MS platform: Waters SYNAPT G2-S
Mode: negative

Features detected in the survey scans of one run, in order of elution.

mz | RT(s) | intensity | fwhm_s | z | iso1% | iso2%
323.147 | 164 | 1.4e2 | 87 | - | - | -
395.160 | 167 | 1.9e2 | 52 | - | - | -
381.100 | 167 | 1.9e2 | 35 | - | - | -
385.152 | 167 | 1.6e2 | 70 | - | - | -
267.159 | 170 | 2.7e2 | 87 | - | - | -
942.559 | 170 | 2.0e2 | 81 | - | - | -
239.068 | 170 | 1.8e2 | 32 | - | - | -
142.990 | 170 | 1.6e2 | 35 | - | - | -
279.125 | 170 | 1.5e2 | 73 | - | - | -
129.027 | 173 | 2.3e2 | 35 | - | - | -
115.000 | 173 | 1.8e2 | 156 | - | - | -
363.100 | 173 | 1.4e2 | 29 | - | - | -
310.146 | 178 | 2.4e2 | 67 | - | - | -
223.011 | 178 | 2.0e2 | 87 | - | - | -
144.992 | 178 | 1.9e2 | 58 | - | - | -
344.128 | 178 | 1.5e2 | 26 | - | - | -
257.177 | 178 | 1.4e2 | 32 | - | - | -
206.014 | 178 | 1.1e2 | 23 | - | - | -
397.143 | 181 | 2.0e2 | 49 | - | - | -
298.243 | 181 | 1.6e2 | 43 | - | - | -
621.116 | 181 | 1.3e2 | 55 | - | - | -
238.933 | 181 | 1.2e2 | 43 | - | - | -
397.147 | 184 | 2.5e2 | 156 | - | - | -
197.067 | 184 | 2.2e2 | 156 | - | - | -
145.059 | 184 | 1.6e2 | 52 | - | - | -
199.984 | 184 | 1.5e2 | 18 | - | - | -
146.994 | 187 | 2.3e2 | 148 | - | - | -
343.204 | 187 | 2.1e2 | 58 | - | - | -
297.017 | 187 | 2.0e2 | 32 | - | - | -
489.277 | 187 | 1.8e2 | 55 | - | - | -
401.110 | 187 | 1.7e2 | 101 | - | - | -
213.118 | 187 | 1.6e2 | 18 | - | - | -
544.282 | 187 | 1.5e2 | 15 | - | - | -
293.137 | 190 | 2.3e2 | 61 | - | - | -
235.928 | 190 | 1.8e2 | 93 | - | - | -
669.410 | 190 | 1.7e2 | 75 | - | - | -
251.061 | 190 | 1.2e2 | 26 | - | - | -
951.594 | 190 | 1.1e2 | 29 | - | - | -
353.151 | 193 | 2.2e2 | 29 | - | - | -
806.347 | 193 | 1.6e2 | 58 | - | - | -
301.161 | 193 | 1.6e2 | 40 | - | - | -
298.953 | 193 | 1.5e2 | 29 | - | - | -
367.172 | 193 | 1.3e2 | 20 | - | - | -
197.030 | 196 | 2.4e2 | 15 | - | - | -
243.198 | 196 | 1.8e2 | 81 | - | - | -
209.053 | 196 | 1.7e2 | 35 | - | - | -
178.985 | 196 | 1.4e2 | 37 | - | - | -
129.986 | 199 | 1.7e2 | 35 | - | - | -
130.994 | 199 | 1.6e2 | 43 | - | - | -
128.004 | 199 | 1.4e2 | 17 | - | - | -
145.001 | 199 | 1.4e2 | 17 | - | - | -
620.974 | 199 | 1.4e2 | 20 | - | - | -
1017.570 | 202 | 1.7e2 | 73 | - | - | -
243.183 | 202 | 1.7e2 | 17 | - | - | -
443.283 | 202 | 1.6e2 | 32 | - | - | -
210.045 | 202 | 1.2e2 | 49 | - | - | -
421.212 | 207 | 2.3e2 | 29 | - | - | -
571.313 | 207 | 2.1e2 | 87 | - | - | -
225.153 | 207 | 1.9e2 | 61 | - | - | -
293.210 | 207 | 1.8e2 | 61 | - | - | -
159.902 | 207 | 1.6e2 | 46 | - | - | -
239.073 | 207 | 1.5e2 | 40 | - | - | -
506.313 | 207 | 1.3e2 | 40 | - | - | -
411.151 | 207 | 1.1e2 | 32 | - | - | -
341.135 | 210 | 2.6e2 | 116 | - | - | -
461.140 | 210 | 2.5e2 | 49 | - | - | -
474.264 | 210 | 2.2e2 | 107 | - | - | -
336.221 | 210 | 2.2e2 | 282 | - | - | -
295.178 | 210 | 2.2e2 | 32 | - | - | -
237.116 | 210 | 1.9e2 | 87 | - | - | -
383.140 | 210 | 1.8e2 | 73 | - | - | -
237.083 | 210 | 1.7e2 | 23 | - | - | -
134.057 | 210 | 1.6e2 | 53 | - | - | -
249.981 | 210 | 1.5e2 | 32 | - | - | -
291.158 | 213 | 2.9e2 | 119 | - | - | -
365.191 | 213 | 2.6e2 | 113 | - | - | -
152.987 | 213 | 2.4e2 | 274 | - | - | -
354.209 | 213 | 2.2e2 | 81 | - | - | -
387.273 | 213 | 1.8e2 | 93 | - | - | -
386.184 | 213 | 1.8e2 | 79 | - | - | -
295.184 | 213 | 1.7e2 | 67 | - | - | -
117.938 | 213 | 1.7e2 | 70 | - | - | -
354.194 | 213 | 1.5e2 | 21 | - | - | -
269.139 | 216 | 2.3e2 | 84 | - | - | -
223.103 | 216 | 2.2e2 | 58 | - | - | -
212.915 | 216 | 2.1e2 | 192 | - | - | -
432.180 | 216 | 1.9e2 | 125 | - | - | -
310.927 | 216 | 1.8e2 | 58 | - | - | -
211.139 | 216 | 1.8e2 | 52 | - | - | -
485.256 | 216 | 1.6e2 | 34 | - | - | -
368.229 | 216 | 1.6e2 | 38 | - | - | -
306.079 | 216 | 1.6e2 | 35 | - | - | -
627.370 | 216 | 1.6e2 | 41 | - | - | -
371.233 | 219 | 2.8e2 | 87 | - | - | -
475.151 | 219 | 2.8e2 | 63 | - | - | -
349.232 | 219 | 2.4e2 | 84 | - | - | -
585.328 | 219 | 2.1e2 | 73 | - | - | -
217.113 | 219 | 2.0e2 | 55 | - | - | -
286.142 | 219 | 2.0e2 | 12 | - | - | -
433.317 | 219 | 2.0e2 | 38 | - | - | -
635.368 | 219 | 2.0e2 | 18 | - | - | -
209.098 | 219 | 1.9e2 | 29 | - | - | -
379.203 | 219 | 1.5e2 | 43 | - | - | -
599.343 | 219 | 1.5e2 | 40 | - | - | -
350.116 | 219 | 1.4e2 | 23 | - | - | -
377.073 | 219 | 1.3e2 | 23 | - | - | -
335.182 | 222 | 2.8e2 | 235 | - | - | -
423.142 | 222 | 2.0e2 | 73 | - | - | -
367.274 | 222 | 2.0e2 | 58 | - | - | -
269.248 | 222 | 1.9e2 | 55 | - | - | -
402.148 | 222 | 1.9e2 | 34 | - | - | -
323.214 | 222 | 1.8e2 | 52 | - | - | -
202.035 | 222 | 1.7e2 | 38 | - | - | -
215.169 | 222 | 1.7e2 | 41 | - | - | -
655.397 | 222 | 1.6e2 | 63 | - | - | -
492.327 | 222 | 1.6e2 | 52 | - | - | -
209.159 | 222 | 1.5e2 | 61 | - | - | -
297.168 | 222 | 1.5e2 | 32 | - | - | -
222.045 | 222 | 1.4e2 | 26 | - | - | -
449.275 | 222 | 1.4e2 | 58 | - | - | -
505.325 | 225 | 2.8e2 | 52 | - | - | -
327.249 | 225 | 2.4e2 | 104 | - | - | -
186.120 | 225 | 2.3e2 | 174 | - | - | -
398.217 | 225 | 2.2e2 | 95 | - | - | -
435.260 | 225 | 2.2e2 | 40 | - | - | -
337.162 | 225 | 2.1e2 | 67 | - | - | -
429.268 | 225 | 2.1e2 | 70 | - | - | -
503.308 | 225 | 2.1e2 | 32 | - | - | -
267.232 | 225 | 2.0e2 | 21 | - | - | -
489.254 | 225 | 2.0e2 | 29 | - | - | -
196.068 | 225 | 2.0e2 | 81 | - | - | -
337.230 | 225 | 1.9e2 | 43 | - | - | -
285.242 | 225 | 1.9e2 | 75 | - | - | -
151.049 | 225 | 1.8e2 | 122 | - | - | -
617.314 | 225 | 1.7e2 | 35 | - | - | -
181.017 | 225 | 1.7e2 | 29 | - | - | -
405.253 | 225 | 1.3e2 | 29 | - | - | -
600.342 | 225 | 1.3e2 | 52 | - | - | -
395.233 | 228 | 2.8e2 | 130 | - | - | -
440.168 | 228 | 2.8e2 | 215 | - | - | -
365.187 | 228 | 2.6e2 | 186 | - | - | -
716.428 | 228 | 2.4e2 | 26 | - | - | -
253.145 | 228 | 2.4e2 | 96 | - | - | -
156.989 | 228 | 2.2e2 | 116 | - | - | -
245.086 | 228 | 2.2e2 | 224 | - | - | -
344.126 | 228 | 2.1e2 | 32 | - | - | -
441.177 | 228 | 1.9e2 | 122 | - | - | -
365.149 | 228 | 1.8e2 | 26 | - | - | -
229.954 | 228 | 1.6e2 | 44 | - | - | -
287.147 | 228 | 1.4e2 | 32 | - | - | -
271.191 | 228 | 1.4e2 | 38 | - | - | -
278.142 | 228 | 1.2e2 | 20 | - | - | -
473.283 | 231 | 2.3e2 | 78 | - | - | -
395.303 | 231 | 2.2e2 | 78 | - | - | -
285.205 | 231 | 2.1e2 | 127 | - | - | -
293.137 | 231 | 2.0e2 | 55 | - | - | -
270.988 | 231 | 1.6e2 | 26 | - | - | -
129.028 | 231 | 1.3e2 | 20 | - | - | -
331.185 | 231 | 1.2e2 | 23 | - | - | -
942.560 | 236 | 2.7e2 | 226 | - | - | -
485.324 | 236 | 2.6e2 | 87 | - | - | -
251.166 | 236 | 2.2e2 | 44 | - | - | -
171.074 | 236 | 2.1e2 | 232 | - | - | -
659.358 | 236 | 2.1e2 | 26 | - | - | -
544.280 | 236 | 2.0e2 | 38 | - | - | -
344.128 | 236 | 2.0e2 | 52 | - | - | -
293.948 | 236 | 1.4e2 | 32 | - | - | -
281.104 | 236 | 1.3e2 | 23 | - | - | -
585.331 | 239 | 2.5e2 | 17 | - | - | -
212.915 | 239 | 2.1e2 | 192 | - | - | -
295.178 | 239 | 2.0e2 | 23 | - | - | -
942.571 | 239 | 1.8e2 | 26 | - | - | -
181.060 | 239 | 1.7e2 | 29 | - | - | -
393.219 | 239 | 1.7e2 | 49 | - | - | -
467.291 | 239 | 1.7e2 | 29 | - | - | -
465.319 | 239 | 1.4e2 | 24 | - | - | -
291.076 | 239 | 1.3e2 | 44 | - | - | -
311.218 | 242 | 2.0e2 | 168 | - | - | -
309.203 | 242 | 2.0e2 | 58 | - | - | -
616.311 | 242 | 2.0e2 | 82 | - | - | -
251.096 | 242 | 1.9e2 | 84 | - | - | -
251.132 | 242 | 1.8e2 | 23 | - | - | -
835.418 | 242 | 1.7e2 | 81 | - | - | -
669.412 | 245 | 2.6e2 | 87 | - | - | -
503.293 | 245 | 2.4e2 | 78 | - | - | -
277.180 | 245 | 2.0e2 | 93 | - | - | -
355.276 | 245 | 2.0e2 | 46 | - | - | -
333.201 | 245 | 2.0e2 | 18 | - | - | -
308.148 | 245 | 1.8e2 | 15 | - | - | -
241.111 | 245 | 1.7e2 | 41 | - | - | -
315.189 | 245 | 1.7e2 | 44 | - | - | -
171.055 | 245 | 1.6e2 | 64 | - | - | -
514.297 | 245 | 1.5e2 | 44 | - | - | -
451.194 | 245 | 1.5e2 | 66 | - | - | -
658.352 | 248 | 2.7e2 | 198 | - | - | -
219.106 | 248 | 2.3e2 | 180 | - | - | -
323.159 | 248 | 2.3e2 | 66 | - | - | -
263.166 | 248 | 2.2e2 | 119 | - | - | -
282.250 | 248 | 2.2e2 | 96 | - | - | -
199.103 | 248 | 2.1e2 | 64 | - | - | -
287.221 | 248 | 1.6e2 | 29 | - | - | -
223.032 | 248 | 1.6e2 | 34 | - | - | -
498.280 | 248 | 1.3e2 | 23 | - | - | -
297.164 | 251 | 2.3e2 | 18 | - | - | -
249.034 | 251 | 2.2e2 | 139 | - | - | -
263.130 | 251 | 1.9e2 | 116 | - | - | -
244.987 | 251 | 1.8e2 | 64 | - | - | -
200.021 | 251 | 1.7e2 | 58 | - | - | -
441.174 | 251 | 1.7e2 | 52 | - | - | -
379.168 | 251 | 1.6e2 | 87 | - | - | -
327.211 | 251 | 1.6e2 | 75 | - | - | -
1032.485 | 251 | 1.5e2 | 23 | - | - | -
738.427 | 251 | 1.4e2 | 41 | - | - | -
557.301 | 251 | 1.3e2 | 26 | - | - | -
475.151 | 254 | 2.5e2 | 232 | - | - | -
383.304 | 254 | 2.3e2 | 84 | - | - | -
250.146 | 254 | 2.3e2 | 32 | - | - | -
84.951 | 254 | 2.0e2 | 52 | - | - | -
223.138 | 254 | 1.8e2 | 119 | - | - | -
310.144 | 254 | 1.8e2 | 20 | - | - | -
274.980 | 254 | 1.8e2 | 67 | - | - | -
338.201 | 254 | 1.7e2 | 26 | - | - | -
383.137 | 254 | 1.6e2 | 40 | - | - | -
229.148 | 254 | 1.6e2 | 52 | - | - | -
142.990 | 257 | 2.5e2 | 90 | - | - | -
169.095 | 257 | 2.5e2 | 21 | - | - | -
165.029 | 257 | 2.3e2 | 257 | - | - | -
301.160 | 257 | 2.2e2 | 43 | - | - | -
131.002 | 257 | 2.2e2 | 26 | - | - | -
387.274 | 257 | 2.1e2 | 26 | - | - | -
93.046 | 257 | 2.0e2 | 26 | - | - | -
516.303 | 257 | 1.6e2 | 26 | - | - | -
231.103 | 257 | 1.6e2 | 32 | - | - | -
716.420 | 260 | 2.7e2 | 87 | - | - | -
144.991 | 260 | 2.6e2 | 55 | - | - | -
323.182 | 260 | 2.5e2 | 257 | - | - | -
168.037 | 260 | 2.5e2 | 38 | - | - | -
283.190 | 260 | 2.4e2 | 194 | - | - | -
167.115 | 260 | 2.2e2 | 171 | - | - | -
213.118 | 260 | 2.2e2 | 52 | - | - | -
394.162 | 260 | 2.2e2 | 66 | - | - | -
411.330 | 260 | 2.1e2 | 67 | - | - | -
344.130 | 260 | 2.0e2 | 20 | - | - | -
200.969 | 260 | 1.9e2 | 154 | - | - | -
431.163 | 260 | 1.8e2 | 17 | - | - | -
293.209 | 260 | 1.8e2 | 29 | - | - | -
156.903 | 260 | 1.7e2 | 38 | - | - | -
398.199 | 260 | 1.7e2 | 17 | - | - | -
492.331 | 260 | 1.7e2 | 46 | - | - | -
193.094 | 260 | 1.6e2 | 29 | - | - | -
354.194 | 260 | 1.5e2 | 20 | - | - | -
459.305 | 260 | 1.4e2 | 29 | - | - | -
313.196 | 265 | 2.5e2 | 216 | - | - | -
367.146 | 265 | 2.2e2 | 32 | - | - | -
469.135 | 265 | 1.7e2 | 26 | - | - | -
368.225 | 265 | 1.4e2 | 41 | - | - | -
210.047 | 265 | 1.3e2 | 29 | - | - | -
415.303 | 265 | 1.3e2 | 20 | - | - | -
281.174 | 268 | 2.5e2 | 104 | - | - | -
365.225 | 268 | 2.3e2 | 96 | - | - | -
331.116 | 268 | 2.2e2 | 136 | - | - | -
269.175 | 268 | 1.9e2 | 67 | - | - | -
367.203 | 268 | 1.9e2 | 122 | - | - | -
243.162 | 268 | 1.6e2 | 93 | - | - | -
295.153 | 271 | 1.9e2 | 116 | - | - | -
197.033 | 271 | 1.8e2 | 32 | - | - | -
327.259 | 271 | 1.7e2 | 21 | - | - | -
295.131 | 271 | 1.6e2 | 26 | - | - | -
792.428 | 274 | 2.7e2 | 221 | - | - | -
333.131 | 274 | 2.6e2 | 35 | - | - | -
117.938 | 274 | 1.9e2 | 67 | - | - | -
585.328 | 274 | 1.7e2 | 23 | - | - | -
469.199 | 274 | 1.6e2 | 29 | - | - | -
544.284 | 274 | 1.5e2 | 35 | - | - | -
211.139 | 274 | 1.5e2 | 18 | - | - | -
344.125 | 277 | 2.6e2 | 99 | - | - | -
267.197 | 277 | 2.1e2 | 32 | - | - | -
287.184 | 277 | 1.8e2 | 96 | - | - | -
627.092 | 277 | 1.8e2 | 49 | - | - | -
365.151 | 277 | 1.7e2 | 32 | - | - | -
129.986 | 277 | 1.6e2 | 15 | - | - | -
181.019 | 277 | 1.5e2 | 18 | - | - | -
102.968 | 277 | 1.5e2 | 49 | - | - | -
277.143 | 280 | 2.9e2 | 212 | - | - | -
369.163 | 280 | 2.5e2 | 178 | - | - | -
196.068 | 283 | 2.3e2 | 34 | - | - | -
323.118 | 283 | 2.3e2 | 168 | - | - | -
473.282 | 283 | 2.0e2 | 133 | - | - | -
250.146 | 283 | 2.0e2 | 99 | - | - | -
397.141 | 283 | 1.8e2 | 23 | - | - | -
85.003 | 283 | 1.6e2 | 26 | - | - | -
117.930 | 283 | 1.5e2 | 26 | - | - | -
214.054 | 283 | 1.4e2 | 32 | - | - | -
349.232 | 286 | 1.9e2 | 26 | - | - | -
196.990 | 286 | 1.8e2 | 72 | - | - | -
310.173 | 289 | 2.8e2 | 17 | - | - | -
533.354 | 289 | 2.6e2 | 156 | - | - | -
327.120 | 289 | 2.5e2 | 137 | - | - | -
461.135 | 289 | 2.2e2 | 181 | - | - | -
270.989 | 289 | 2.0e2 | 46 | - | - | -
215.169 | 289 | 1.7e2 | 29 | - | - | -
257.211 | 289 | 1.7e2 | 14 | - | - | -
659.354 | 289 | 1.4e2 | 43 | - | - | -
207.073 | 294 | 2.7e2 | 253 | - | - | -
411.167 | 294 | 2.2e2 | 67 | - | - | -
413.177 | 294 | 2.2e2 | 177 | - | - | -
261.038 | 294 | 1.9e2 | 70 | - | - | -
285.241 | 294 | 1.8e2 | 55 | - | - | -
239.068 | 294 | 1.8e2 | 58 | - | - | -
323.214 | 294 | 1.8e2 | 75 | - | - | -
134.056 | 294 | 1.5e2 | 46 | - | - | -
255.160 | 294 | 1.3e2 | 37 | - | - | -
377.150 | 297 | 2.5e2 | 151 | - | - | -
295.182 | 297 | 2.2e2 | 47 | - | - | -
667.123 | 297 | 2.1e2 | 35 | - | - | -
185.088 | 297 | 2.0e2 | 81 | - | - | -
840.413 | 297 | 2.0e2 | 99 | - | - | -
341.131 | 297 | 1.9e2 | 32 | - | - | -
441.181 | 297 | 1.6e2 | 29 | - | - | -
310.923 | 300 | 2.5e2 | 216 | - | - | -
384.144 | 300 | 2.3e2 | 32 | - | - | -
351.242 | 300 | 1.9e2 | 75 | - | - | -
492.320 | 300 | 1.8e2 | 99 | - | - | -
215.133 | 300 | 1.7e2 | 52 | - | - | -
171.110 | 300 | 1.7e2 | 75 | - | - | -
285.130 | 300 | 1.4e2 | 29 | - | - | -
235.068 | 300 | 1.4e2 | 87 | - | - | -
327.247 | 300 | 1.4e2 | 26 | - | - | -
397.315 | 303 | 2.7e2 | 70 | - | - | -
159.901 | 303 | 2.5e2 | 151 | - | - | -
431.165 | 303 | 1.9e2 | 15 | - | - | -
181.023 | 303 | 1.9e2 | 35 | - | - | -
365.224 | 303 | 1.6e2 | 101 | - | - | -
378.142 | 303 | 1.6e2 | 29 | - | - | -
285.204 | 306 | 2.1e2 | 145 | - | - | -
1018.566 | 306 | 1.5e2 | 107 | - | - | -
311.289 | 306 | 1.2e2 | 26 | - | - | -
365.127 | 306 | 1.2e2 | 35 | - | - | -
290.138 | 309 | 2.3e2 | 197 | - | - | -
316.942 | 309 | 2.2e2 | 171 | - | - | -
429.135 | 309 | 2.1e2 | 81 | - | - | -
455.119 | 309 | 1.5e2 | 41 | - | - | -
297.015 | 309 | 1.2e2 | 24 | - | - | -
258.056 | 312 | 2.9e2 | 23 | - | - | -
343.203 | 312 | 2.8e2 | 186 | - | - | -
152.044 | 312 | 2.4e2 | 104 | - | - | -
223.010 | 312 | 2.2e2 | 131 | - | - | -
293.134 | 312 | 2.1e2 | 44 | - | - | -
505.325 | 312 | 1.9e2 | 55 | - | - | -
183.108 | 312 | 1.8e2 | 29 | - | - | -
210.045 | 312 | 1.8e2 | 21 | - | - | -
544.279 | 312 | 1.8e2 | 81 | - | - | -
214.022 | 312 | 1.5e2 | 35 | - | - | -
162.027 | 312 | 1.5e2 | 34 | - | - | -
281.102 | 312 | 1.5e2 | 38 | - | - | -
211.138 | 315 | 2.3e2 | 102 | - | - | -
267.157 | 315 | 2.3e2 | 122 | - | - | -
354.209 | 315 | 2.1e2 | 96 | - | - | -
383.134 | 315 | 2.0e2 | 46 | - | - | -
409.293 | 315 | 1.9e2 | 96 | - | - | -
279.123 | 315 | 1.5e2 | 26 | - | - | -
519.341 | 318 | 2.8e2 | 142 | - | - | -
229.092 | 318 | 2.7e2 | 145 | - | - | -
251.165 | 318 | 1.8e2 | 32 | - | - | -
225.152 | 318 | 1.6e2 | 58 | - | - | -
313.167 | 323 | 2.9e2 | 26 | - | - | -
666.010 | 323 | 2.8e2 | 136 | - | - | -
737.430 | 323 | 2.7e2 | 35 | - | - | -
384.148 | 323 | 2.4e2 | 29 | - | - | -
527.283 | 323 | 1.8e2 | 93 | - | - | -
283.187 | 323 | 1.7e2 | 47 | - | - | -
612.274 | 326 | 2.7e2 | 509 | - | - | -
410.142 | 326 | 2.6e2 | 79 | - | - | -
313.233 | 326 | 2.6e2 | 247 | - | - | -
227.132 | 326 | 2.2e2 | 209 | - | - | -
197.027 | 326 | 1.7e2 | 133 | - | - | -
503.290 | 326 | 1.5e2 | 32 | - | - | -
951.587 | 326 | 1.5e2 | 44 | - | - | -
240.027 | 326 | 1.4e2 | 26 | - | - | -
341.150 | 326 | 1.0e2 | 26 | - | - | -
124.051 | 329 | 2.4e2 | 292 | - | - | -
283.152 | 329 | 2.0e2 | 18 | - | - | -
323.119 | 329 | 1.8e2 | 32 | - | - | -
84.950 | 329 | 1.8e2 | 46 | - | - | -
86.997 | 329 | 1.8e2 | 55 | - | - | -
612.352 | 329 | 1.5e2 | 90 | - | - | -
144.990 | 329 | 1.2e2 | 17 | - | - | -
349.191 | 332 | 2.2e2 | 41 | - | - | -
313.099 | 332 | 2.0e2 | 274 | - | - | -
492.325 | 332 | 1.9e2 | 43 | - | - | -
280.962 | 332 | 1.6e2 | 29 | - | - | -
380.147 | 332 | 1.5e2 | 18 | - | - | -
310.142 | 332 | 1.4e2 | 46 | - | - | -
182.880 | 335 | 1.6e2 | 29 | - | - | -
251.017 | 335 | 1.3e2 | 61 | - | - | -
102.943 | 335 | 1.2e2 | 26 | - | - | -
202.035 | 338 | 2.4e2 | 119 | - | - | -
162.028 | 338 | 1.8e2 | 44 | - | - | -
341.136 | 338 | 1.8e2 | 64 | - | - | -
207.046 | 338 | 1.7e2 | 20 | - | - | -
